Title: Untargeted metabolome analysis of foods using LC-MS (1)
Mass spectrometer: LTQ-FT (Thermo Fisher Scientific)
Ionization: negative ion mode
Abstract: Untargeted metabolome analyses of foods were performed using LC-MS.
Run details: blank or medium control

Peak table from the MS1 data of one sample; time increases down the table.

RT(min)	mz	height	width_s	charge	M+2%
12.14	394.593	9.3e2	30	-	-
12.14	920.696	6.7e2	27	-	-
12.14	460.358	6.6e2	30	-	-
12.14	502.208	5.8e2	17	-	-
12.21	613.829	7.9e2	17	-	-
12.27	613.775	9.3e2	19	-	-
12.33	340.835	1.1e3	17	-	-
12.33	486.765	7.7e2	37	-	-
12.33	352.853	5.5e2	17	-	-
12.43	307.855	6.9e2	19	-	-
12.43	394.596	6.7e2	29	-	-
12.43	460.364	5.2e2	26	-	-
12.53	424.936	7.4e2	64	-	-
12.57	789.190	8.3e2	18	-	-
12.57	552.439	5.3e2	12	-	-
12.66	1282.968	6.0e2	126	-	-
12.70	690.517	1.5e3	21	-	-
12.70	1182.974	5.5e2	98	-	-
12.74	690.509	1.5e3	64	-	-
12.74	502.194	5.3e2	35	-	-
12.79	1104.802	6.2e2	37	-	-
12.83	460.349	5.6e2	20	-	-
12.91	789.173	9.2e2	20	-	-
12.91	552.429	9.1e2	14	-	-
12.99	613.803	1.4e3	39	-	-
13.07	789.149	1.1e3	64	-	-
13.07	552.407	9.6e2	20	-	-
13.07	394.577	7.3e2	17	-	-
13.07	424.931	7.2e2	43	-	-
13.11	690.484	7.7e2	18	-	-
13.11	613.767	7.2e2	15	-	-
13.11	613.755	5.2e2	21	-	-
13.15	394.584	6.8e2	21	-	-
13.20	1343.901	6.0e2	15	-	-
13.24	552.416	1.1e3	23	-	-
13.29	613.794	1.5e3	46	-	-
13.29	502.199	6.2e2	27	-	-
13.29	1104.812	6.2e2	39	-	-
13.29	920.684	6.0e2	77	-	-
13.33	613.803	1.5e3	48	-	-
